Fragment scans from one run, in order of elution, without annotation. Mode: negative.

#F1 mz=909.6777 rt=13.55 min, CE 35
[94.9412,51]
[103.9931,56]
[128.9610,58]
[266.1647,92]
[280.7910,87]
[306.7737,91]
[371.8171,100]

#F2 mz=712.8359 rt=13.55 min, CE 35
[174.9564,84]
[272.0876,23]
[304.9146,100]
[305.1316,24]
[370.8831,26]
[372.9021,31]
[385.3606,23]
[394.6569,22]
[450.1606,21]
[538.7407,24]
[647.4195,25]

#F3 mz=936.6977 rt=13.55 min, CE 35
[99.0545,45]
[109.9501,45]
[257.2052,67]
[330.0033,85]
[863.2845,100]

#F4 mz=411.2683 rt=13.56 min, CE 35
[76.9796,28]
[77.9417,33]
[78.9184,100]
[111.1053,29]
[204.9546,33]
[387.1813,37]

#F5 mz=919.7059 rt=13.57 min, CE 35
[609.5062,2]
[610.5095,3]
[627.5184,1]
[628.5225,2]
[741.6049,21]
[742.6069,100]
[760.6169,2]
[874.7028,45]

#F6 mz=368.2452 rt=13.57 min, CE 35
[82.9657,27]
[96.8558,22]
[117.1587,20]
[224.0752,50]
[263.8642,23]
[296.0965,32]
[323.3156,21]
[324.0915,100]

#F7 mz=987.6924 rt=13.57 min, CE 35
[112.9848,6]
[125.9501,2]
[132.9554,2]
[154.8947,2]
[161.9524,2]
[181.1719,2]
[293.1381,2]
[402.2144,2]
[429.1794,2]
[528.3588,2]
[639.8134,2]
[687.4844,5]
[941.7797,100]

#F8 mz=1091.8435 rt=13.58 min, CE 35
[177.0912,67]
[245.0476,65]
[285.2165,70]
[383.1149,88]
[836.7519,72]
[1011.5346,100]

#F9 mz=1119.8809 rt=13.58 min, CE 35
[122.9235,6]
[146.9278,6]
[169.1812,6]
[220.0654,6]
[257.7084,7]
[264.0102,6]
[266.2539,6]
[330.0900,7]
[356.2822,7]
[529.0765,7]
[941.7817,18]
[942.7829,100]
[1056.8722,12]
[1068.7085,9]

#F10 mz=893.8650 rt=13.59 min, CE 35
[99.8777,8]
[126.0905,12]
[170.7948,14]
[265.8332,19]
[268.9263,16]
[291.2634,16]
[344.9134,19]
[406.3109,18]
[508.1324,20]
[634.8920,21]
[852.5790,20]
[893.8677,100]

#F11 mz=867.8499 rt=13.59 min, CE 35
[95.1215,8]
[111.0033,9]
[113.8796,9]
[209.9056,13]
[269.2474,23]
[450.3014,14]
[466.1384,14]
[502.7376,14]
[513.6699,18]
[702.4578,15]
[821.5878,19]
[867.8500,100]

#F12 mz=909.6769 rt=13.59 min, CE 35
[106.0140,51]
[108.9555,47]
[186.1625,64]
[211.1943,78]
[276.1635,73]
[298.7834,71]
[331.0284,90]
[577.9546,100]
[605.3995,75]
[605.5414,86]

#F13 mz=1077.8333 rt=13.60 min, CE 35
[106.0487,5]
[143.0463,5]
[151.1040,6]
[160.0125,7]
[204.0800,7]
[225.1361,6]
[304.8928,7]
[333.0170,7]
[376.9311,7]
[381.7947,8]
[420.3822,8]
[941.7806,100]
[1013.8266,11]

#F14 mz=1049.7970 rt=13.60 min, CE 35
[120.9278,61]
[124.9208,70]
[223.8650,85]
[248.1411,88]
[271.9303,83]
[281.8017,100]
[312.9286,86]

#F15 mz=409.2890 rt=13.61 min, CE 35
[82.9879,85]
[140.1196,86]
[374.1150,92]
[402.9133,100]

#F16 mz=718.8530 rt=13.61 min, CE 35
[90.9972,21]
[126.0591,22]
[129.8411,22]
[174.9563,100]
[180.7861,21]
[210.1936,19]
[242.9430,45]
[378.9167,42]
[555.2928,22]
[573.6064,23]
[672.3613,36]

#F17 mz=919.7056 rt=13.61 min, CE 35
[399.3603,1]
[610.5086,3]
[627.5108,1]
[741.6043,22]
[742.6062,100]
[760.6149,2]
[874.7020,43]

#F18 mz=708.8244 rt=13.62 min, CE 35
[164.9270,71]
[172.0074,37]
[174.9562,100]
[232.9138,43]
[296.2379,35]
[300.9019,62]
[343.7184,39]
[368.8901,69]
[614.4946,38]
[635.0092,33]

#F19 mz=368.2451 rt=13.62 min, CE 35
[98.0735,24]
[140.9455,27]
[156.9978,35]
[157.1615,24]
[199.0442,47]
[210.1410,24]
[224.0756,50]
[236.0747,31]
[244.9605,27]
[268.2958,23]
[296.0968,61]
[324.0911,100]
[332.7852,27]
[333.0865,27]

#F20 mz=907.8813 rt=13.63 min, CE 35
[100.8782,2]
[109.8607,3]
[187.0026,3]
[237.2209,4]
[241.1252,3]
[255.2312,42]
[269.0359,3]
[280.8898,3]
[283.2624,34]
[300.7987,3]
[317.1128,3]
[346.7254,3]
[463.9951,3]
[907.8809,100]

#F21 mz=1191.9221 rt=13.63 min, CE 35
[136.0168,11]
[145.8129,12]
[191.8532,15]
[358.7676,15]
[381.9796,13]
[396.3192,14]
[469.9052,15]
[565.2826,16]
[643.1652,15]
[688.6787,16]
[717.9663,14]
[809.2796,17]
[1013.8195,100]
[1055.8668,94]

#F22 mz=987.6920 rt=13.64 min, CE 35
[112.8617,1]
[112.9848,4]
[151.8585,2]
[336.3071,2]
[687.4810,4]
[819.5776,4]
[941.7796,100]

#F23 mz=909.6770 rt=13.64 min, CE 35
[141.1747,75]
[214.7664,75]
[228.8503,82]
[489.3855,89]
[542.7013,84]
[596.1429,100]
[679.6987,92]

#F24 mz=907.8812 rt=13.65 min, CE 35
[175.1990,22]
[255.2309,56]
[256.2350,72]
[265.3115,22]
[283.2621,100]
[284.2661,66]
[304.8291,25]
[345.0076,28]
[353.1211,22]
[536.9962,30]
[570.6811,23]
[727.8539,29]
[777.8891,24]
[780.5766,25]

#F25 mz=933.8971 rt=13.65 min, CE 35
[150.0430,9]
[207.9762,9]
[255.2303,14]
[281.2469,30]
[283.2627,43]
[292.6966,9]
[308.2073,10]
[315.3699,9]
[319.0375,9]
[330.0114,10]
[401.9237,10]
[527.8249,9]
[603.8076,10]
[933.8970,100]

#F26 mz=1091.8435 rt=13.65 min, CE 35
[174.0944,63]
[237.2328,77]
[357.1506,91]
[385.4451,79]
[406.1566,86]
[433.7389,85]
[453.0865,93]
[461.9846,85]
[499.5095,71]
[509.6801,87]
[523.6223,93]
[700.3771,82]
[864.5422,100]
[1063.2157,87]

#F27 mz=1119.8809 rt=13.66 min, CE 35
[210.7891,5]
[223.0595,4]
[236.7360,6]
[254.8753,5]
[297.7123,5]
[340.3175,5]
[340.3437,6]
[491.1984,4]
[496.3911,5]
[557.2945,5]
[734.7598,5]
[838.2283,5]
[941.7804,100]
[1055.8669,16]

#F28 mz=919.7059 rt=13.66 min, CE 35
[324.7135,1]
[460.0648,1]
[609.5108,2]
[610.5113,2]
[628.5232,2]
[644.6012,1]
[741.6053,23]
[742.4048,1]
[742.6072,100]
[760.6129,2]
[874.7031,47]

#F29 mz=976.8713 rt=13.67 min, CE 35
[118.0369,15]
[135.9853,16]
[148.0202,19]
[156.1619,19]
[163.8937,18]
[255.2307,26]
[256.2357,23]
[283.2614,44]
[284.2659,22]
[381.8555,23]
[536.5123,22]
[591.6190,22]
[908.8846,100]
[976.8700,60]

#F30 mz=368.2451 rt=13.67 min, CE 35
[224.0757,94]
[227.0133,39]
[296.0960,61]
[324.0916,100]

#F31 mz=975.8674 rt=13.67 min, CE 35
[116.8398,11]
[136.8999,11]
[142.1833,12]
[204.0160,15]
[255.2319,43]
[283.2625,59]
[283.7856,16]
[338.3604,15]
[434.8018,14]
[580.1367,18]
[631.0327,16]
[907.8822,100]
[975.8664,76]

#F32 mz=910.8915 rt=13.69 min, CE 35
[99.8639,12]
[109.0295,10]
[118.1183,11]
[139.1795,12]
[211.2673,15]
[283.2622,20]
[284.2667,16]
[304.9126,15]
[485.1870,18]
[572.3394,16]
[592.3526,16]
[785.7566,22]
[910.8925,100]

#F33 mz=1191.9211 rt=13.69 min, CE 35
[122.8717,12]
[151.1391,14]
[203.1233,16]
[215.2313,16]
[215.9968,17]
[311.8902,16]
[534.5731,18]
[998.7858,21]
[1014.8223,93]
[1056.8683,100]
[1061.9531,19]

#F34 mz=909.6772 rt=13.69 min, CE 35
[105.8553,45]
[109.0537,46]
[141.9187,53]
[149.8615,53]
[151.8740,56]
[154.1565,63]
[180.8655,65]
[255.2303,85]
[277.3191,84]
[389.7230,77]
[393.8856,100]
[427.8816,84]
[458.0367,76]
[748.2126,97]

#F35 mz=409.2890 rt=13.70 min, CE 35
[107.8844,81]
[124.0203,97]
[134.8355,93]
[137.0976,85]
[139.9678,91]
[159.1379,74]
[208.2141,95]
[238.7600,83]
[280.3431,90]
[329.8172,100]

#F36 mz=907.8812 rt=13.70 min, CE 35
[100.8748,1]
[100.8789,2]
[237.2212,1]
[255.2313,29]
[265.2519,2]
[267.9037,1]
[269.2465,1]
[281.2462,1]
[283.2625,37]
[450.4489,1]
[468.8997,1]
[515.6022,1]
[612.5641,1]
[907.8804,100]

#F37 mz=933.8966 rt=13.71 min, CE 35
[110.1132,2]
[121.8680,2]
[130.8737,2]
[152.1716,2]
[175.9606,2]
[281.2468,41]
[283.2626,17]
[334.2333,3]
[335.8311,3]
[449.7871,3]
[653.2559,3]
[933.8962,100]

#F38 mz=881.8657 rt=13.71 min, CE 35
[119.0922,15]
[127.9100,13]
[146.9408,16]
[149.0519,15]
[225.0654,16]
[255.2310,30]
[256.2350,44]
[283.2627,100]
[284.2664,74]
[381.6976,22]
[385.4062,23]
[558.5998,19]
[785.3213,23]

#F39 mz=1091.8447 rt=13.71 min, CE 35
[154.1760,71]
[188.0926,86]
[304.8573,94]
[339.7432,92]
[369.2515,89]
[663.8527,90]
[795.4118,100]
[967.1527,98]

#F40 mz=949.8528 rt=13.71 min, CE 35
[116.0518,16]
[203.9092,21]
[231.7402,22]
[283.2624,64]
[286.2693,24]
[318.9824,23]
[549.8521,29]
[691.6094,29]
[748.7059,24]
[773.8676,27]
[882.8689,100]

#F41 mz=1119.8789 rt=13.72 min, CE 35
[118.9444,4]
[119.9069,5]
[125.1678,5]
[220.1125,6]
[494.7311,7]
[543.9152,7]
[556.1915,7]
[680.9550,7]
[755.7526,7]
[941.7802,18]
[942.7828,100]
[1012.5956,8]
[1056.8689,9]
[1105.5773,8]

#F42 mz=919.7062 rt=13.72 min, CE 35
[236.7664,1]
[419.1947,1]
[429.7080,1]
[561.9606,1]
[609.5106,1]
[610.5120,3]
[627.5183,2]
[628.5223,2]
[741.6043,20]
[742.6070,100]
[760.6135,1]
[874.7028,36]
[911.9218,1]

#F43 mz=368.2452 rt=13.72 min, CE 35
[78.0545,30]
[178.0192,28]
[183.0491,33]
[224.0759,72]
[296.0964,53]
[308.9294,26]
[324.0916,100]
[339.0187,26]

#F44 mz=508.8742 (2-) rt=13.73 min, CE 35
[146.9605,5]
[147.2956,7]
[147.3048,10]
[147.3144,20]
[147.3234,8]
[147.3331,7]
[173.4034,30]
[174.9551,54]
[245.0224,5]
[304.9124,100]
[372.8986,9]
[542.8030,6]
[900.3416,5]
[931.7242,6]

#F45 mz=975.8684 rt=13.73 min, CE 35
[104.0616,8]
[109.9893,9]
[139.1169,11]
[255.2320,39]
[283.2628,82]
[784.5630,22]
[828.2756,18]
[907.8822,100]
[960.7598,15]
[975.8666,72]

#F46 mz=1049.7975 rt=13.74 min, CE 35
[115.0986,48]
[156.1404,65]
[191.9469,71]
[310.0883,90]
[320.6738,93]
[328.2051,100]
[431.6642,78]
[714.8885,80]

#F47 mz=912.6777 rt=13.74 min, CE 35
[93.1042,7]
[109.9429,8]
[124.0816,11]
[147.1843,11]
[175.8166,12]
[177.9088,12]
[367.0067,13]
[487.2890,17]
[667.3492,17]
[776.5490,17]
[866.5977,100]

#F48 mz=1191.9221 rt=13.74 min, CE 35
[111.8878,9]
[697.2824,13]
[843.0870,12]
[843.5989,12]
[869.5217,13]
[1013.8180,100]
[1055.8665,92]

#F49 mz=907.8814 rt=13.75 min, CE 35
[100.8752,2]
[100.8786,2]
[255.2314,22]
[258.7556,1]
[265.2523,2]
[269.2458,1]
[280.2572,1]
[281.2467,10]
[283.2625,36]
[358.7595,1]
[435.7095,1]
[558.0049,1]
[856.9414,1]
[907.8811,100]

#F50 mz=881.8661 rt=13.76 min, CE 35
[97.9842,1]
[97.9879,2]
[127.0558,1]
[138.0072,1]
[214.9013,1]
[255.2314,26]
[265.2513,1]
[269.2470,2]
[283.2626,42]
[618.1875,1]
[745.6043,1]
[881.8648,100]

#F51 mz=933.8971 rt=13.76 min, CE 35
[101.9276,2]
[145.1490,3]
[194.2073,3]
[215.7666,3]
[281.2470,46]
[283.2621,12]
[357.3702,3]
[410.6687,3]
[441.4233,4]
[514.8926,4]
[585.8366,4]
[810.7307,4]
[902.8737,4]
[933.8973,100]

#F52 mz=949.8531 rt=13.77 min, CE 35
[223.9523,11]
[247.1687,13]
[252.7199,12]
[255.2319,26]
[283.2628,46]
[285.9620,12]
[340.3374,14]
[445.9283,15]
[452.1301,16]
[488.3298,13]
[764.3474,13]
[773.9418,14]
[881.8649,99]
[949.8522,100]

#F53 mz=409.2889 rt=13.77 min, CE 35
[64.9722,75]
[95.0051,90]
[111.9849,85]
[263.0321,79]
[332.1662,100]

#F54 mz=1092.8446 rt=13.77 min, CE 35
[168.9769,88]
[188.9338,87]
[193.0279,81]
[281.1155,94]
[316.6686,85]
[335.9959,85]
[373.8423,100]
[403.3503,89]
[651.0002,94]

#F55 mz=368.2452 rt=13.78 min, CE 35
[70.9824,34]
[79.9533,36]
[86.9587,32]
[188.1803,33]
[224.0756,73]
[227.1155,34]
[296.0968,74]
[324.0916,100]
[336.3000,33]
[352.7594,30]

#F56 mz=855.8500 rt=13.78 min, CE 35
[144.9321,5]
[158.1572,4]
[186.8746,4]
[192.9209,4]
[227.8708,4]
[255.2311,14]
[283.2625,27]
[291.2347,6]
[426.8577,5]
[491.0345,6]
[529.5402,5]
[611.9785,5]
[627.9371,5]
[855.8496,100]

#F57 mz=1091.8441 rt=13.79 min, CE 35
[112.0565,61]
[114.1434,60]
[138.9737,77]
[247.0824,92]
[248.0111,84]
[291.1866,87]
[306.6789,87]
[307.7154,94]
[330.3480,87]
[392.3680,82]
[509.4422,94]
[647.2440,96]
[754.7745,94]
[773.5195,100]

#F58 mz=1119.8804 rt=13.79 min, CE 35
[130.1613,5]
[149.0105,5]
[162.1503,6]
[209.8157,6]
[214.9847,6]
[533.9218,8]
[617.8399,6]
[898.9384,8]
[941.7809,100]
[1055.8712,11]

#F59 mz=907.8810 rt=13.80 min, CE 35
[100.8749,2]
[100.8783,2]
[217.2701,2]
[255.2313,12]
[258.3012,2]
[281.2468,19]
[283.2625,26]
[304.9520,2]
[310.2134,2]
[422.0912,2]
[453.9366,2]
[509.9637,2]
[726.7308,3]
[907.8813,100]

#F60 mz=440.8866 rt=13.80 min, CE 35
[73.9467,6]
[136.8665,6]
[146.9604,29]
[162.9732,6]
[174.9551,100]
[188.1699,6]
[289.9859,7]
[304.9124,77]
[373.2473,8]

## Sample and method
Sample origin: Homo sapiens
Acquired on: Obitrap ID-X Tribrid
Decomposition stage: Skeletonised
Clinical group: deceased body donor
Method: HILIC, negative ESI, metabolomics
Time: 219 days post-mortem
Material: tibial bone
Data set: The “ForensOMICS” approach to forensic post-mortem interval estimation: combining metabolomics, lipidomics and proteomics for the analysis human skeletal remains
